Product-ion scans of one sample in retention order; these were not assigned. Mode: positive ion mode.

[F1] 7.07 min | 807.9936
Peak m/z  height
184.0717  27
262.2524  163
263.2545  112
608.5750  22
609.5778  120
611.5977  22
626.5861  68
627.5907  403
645.6028  51
749.5110  20
749.5941  32
789.6434  999
790.6459  20

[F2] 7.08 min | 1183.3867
Peak m/z  height
289.1512  52
614.3311  40
831.0345  31
887.5764  51
937.1119  73
993.6442  78
1014.5739  31
1050.1909  82
1087.3386  81
1120.3639  345
1120.6881  110
1121.0267  27
1123.7299  82
1139.3671  55
1173.2601  96
1177.7062  95
1178.0428  38
1183.3862  999

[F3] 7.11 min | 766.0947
Peak m/z  height
164.0099  162
184.0722  148
361.2745  128
362.2706  225
378.2817  500
379.2777  424
387.2824  871
388.2927  999
389.2934  255
404.2880  249
405.2925  249
624.5477  191
624.5591  165
625.5223  671
625.5485  84
747.5460  92
760.5851  620
766.1056  93

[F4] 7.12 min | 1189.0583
Peak m/z  height
289.1500  45
588.3089  57
659.5848  38
937.1166  59
993.6447  73
1050.1931  56
1087.3260  76
1120.3538  254
1120.6975  158
1139.3762  85
1139.7303  48
1161.5972  40
1173.2686  85
1177.6816  50
1177.7100  61
1183.3853  999
1183.7192  241
1189.0497  117

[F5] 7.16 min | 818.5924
Peak m/z  height
184.0729  134
633.5804  662
760.5825  220
818.6007  999

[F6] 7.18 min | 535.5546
Peak m/z  height
252.2691  95
253.2721  86
264.2686  908
265.2723  999
270.2785  23
282.2798  121
283.2828  132
505.5168  77
517.5178  258

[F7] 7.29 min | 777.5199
Peak m/z  height
184.0728  26
294.3153  31
295.3170  24
307.3008  39
308.3017  30
385.2739  856
386.2776  999
392.2923  515
393.2955  423
508.2849  52
509.2858  71
635.5448  44
636.5421  486
759.5505  78
775.0757  22

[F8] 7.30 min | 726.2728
Peak m/z  height
335.2676  260
337.2745  466
339.2860  999
339.3046  448
388.2592  619
390.2728  608
392.2922  51
462.3009  139
563.5303  31
585.5242  995
628.5507  162
683.4960  34

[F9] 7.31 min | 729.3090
Peak m/z  height
265.2523  35
292.2993  56
293.3019  32
305.2825  39
306.2869  29
308.2927  22
339.2883  999
340.2922  701
390.2760  714
391.2799  553
462.2974  96
463.3012  95
464.3141  27
465.3147  27
587.5385  155
588.5424  597
711.5495  93
727.2333  34

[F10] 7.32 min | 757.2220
Peak m/z  height
252.2673  33
264.2669  451
265.2719  63
282.2762  44
546.5633  37
558.5562  138
559.5667  59
560.5733  38
576.5692  460
577.5725  189
587.5382  26
588.5479  20
594.5812  80
595.5801  32
737.2575  23
738.6200  999
739.6256  726

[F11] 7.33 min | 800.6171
Peak m/z  height
184.0713  113
262.2521  12
263.2495  21
337.2714  100
339.2844  12
341.3035  121
600.5654  9
601.5715  20
602.5779  53
603.5328  192
618.5703  7
619.5896  27
620.5883  72
621.5426  64
638.6100  26
781.6389  9
782.6368  289
800.6201  999

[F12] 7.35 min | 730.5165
Peak m/z  height
292.3001  27
293.3032  35
306.2873  32
339.2894  712
340.2933  999
341.2965  658
390.2770  402
391.2805  623
392.2838  395
462.2966  36
463.3007  94
464.3022  88
465.3180  22
587.5405  70
588.5430  127
589.5467  701
712.5513  108
728.2365  35

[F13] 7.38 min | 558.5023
Peak m/z  height
257.2507  30
264.2672  496
285.2398  579
313.2725  604
417.3025  26
523.4724  999
541.4738  29
541.4922  29
558.5067  271

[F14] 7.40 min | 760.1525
Peak m/z  height
124.9993  29
184.0731  999
185.0782  24
264.2675  25
265.2724  45
579.5825  44
741.6351  205

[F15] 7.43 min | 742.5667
Peak m/z  height
287.2278  16
339.2853  46
341.2985  21
341.3170  13
390.2847  14
404.2884  46
469.3571  18
476.3039  19
579.5394  13
587.5287  128
587.5512  119
601.4985  19
601.5244  47
601.5493  42
627.5378  234
725.4966  31
725.5346  26
742.5704  999

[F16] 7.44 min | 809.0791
Peak m/z  height
262.2526  48
264.2683  280
282.2780  27
610.5922  151
611.5920  25
612.6047  25
628.6010  481
629.6078  81
646.6119  72
790.6561  999
791.6551  242

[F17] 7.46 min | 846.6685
Peak m/z  height
184.0733  108
661.6132  495
788.6167  999

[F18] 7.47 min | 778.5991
Peak m/z  height
294.3142  27
307.3003  37
361.2727  35
387.2891  999
389.3047  93
390.2745  44
392.2922  460
418.3080  23
510.2982  78
637.5537  411
760.5640  48

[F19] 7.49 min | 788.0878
Peak m/z  height
124.9995  48
184.0727  999
524.3680  37
607.5825  20
769.6379  66
786.0995  135

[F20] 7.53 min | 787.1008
Peak m/z  height
125.0001  22
184.0736  999
185.0752  49
264.2701  34
588.5729  72
589.5739  30
606.5865  107
607.5842  32
768.6323  281
769.6408  123

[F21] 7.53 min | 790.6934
Peak m/z  height
125.0006  41
184.0737  999
185.0767  478
186.0782  212
252.2683  51
262.2536  196
264.2694  532
282.2797  73
385.2739  31
598.5947  72
605.5487  234
610.5920  558
612.6051  153
628.6016  280
788.1119  161

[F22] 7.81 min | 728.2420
Peak m/z  height
265.2571  45
308.3008  37
337.2780  51
339.2872  999
390.2761  323
390.3050  21
392.2769  76
587.5154  99
587.5378  167
587.5585  82
710.5866  56

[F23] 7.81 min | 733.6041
Peak m/z  height
295.3169  44
308.3031  51
309.3035  40
339.2901  451
340.2934  999
341.2956  913
342.2993  418
392.2906  220
393.2943  522
394.2974  533
395.3007  235
463.3045  40
464.3051  70
465.3084  46
590.5574  143
591.5632  152
592.5654  700
715.5709  113

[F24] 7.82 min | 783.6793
Peak m/z  height
252.2684  47
264.2701  301
265.2722  174
390.3077  32
394.3028  36
591.5940  140
602.5888  153
603.5879  920
604.5966  46
605.6108  162
620.5988  29
621.6000  310
641.5864  91
642.5901  999

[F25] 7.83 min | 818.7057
Peak m/z  height
184.0735  513
185.0776  281
186.0792  252
187.0779  64
339.2888  99
340.2931  75
603.5955  167
620.5961  92
621.5961  355
633.5815  837
638.6093  47
639.6049  70
731.5891  583
760.5887  366
783.6553  999
795.6689  115
801.6683  950
813.6846  327

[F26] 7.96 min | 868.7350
Peak m/z  height
59.0627  24
184.0726  10
264.2663  22
612.6055  23
630.6152  108
648.6257  16
792.6694  239
810.6816  72
865.9626  10
868.7306  999

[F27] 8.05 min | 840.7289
Peak m/z  height
184.0729  999
185.0766  114
264.2664  58
642.6149  227
657.5613  70
660.6309  309
678.6336  45
781.5699  163
822.6796  817

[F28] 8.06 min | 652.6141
Peak m/z  height
245.2234  35
263.2359  130
264.2701  58
267.2865  26
285.2971  36
319.2662  24
353.2681  85
355.2839  988
379.2834  999
381.2990  354
407.3133  667
409.3291  54
547.4694  785
575.5018  538
616.6032  91
634.6337  863
635.5196  29
650.4625  42

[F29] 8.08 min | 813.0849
Peak m/z  height
184.0733  57
266.2843  33
284.2948  78
302.3056  30
614.6209  54
632.6318  722
633.6395  60
650.6425  999
651.6503  108
794.6784  97

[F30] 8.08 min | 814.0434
Peak m/z  height
184.0732  425
266.2846  20
284.2948  52
285.2979  33
615.6257  45
632.6337  155
633.6354  598
650.6445  231
651.6462  999
652.6487  23
795.6821  85
811.0883  21

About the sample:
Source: Mus musculus
This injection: treatment: high-fat diet; time: 16 weeks of age; strain: C57BL/6; material: sciatic nerve
Project: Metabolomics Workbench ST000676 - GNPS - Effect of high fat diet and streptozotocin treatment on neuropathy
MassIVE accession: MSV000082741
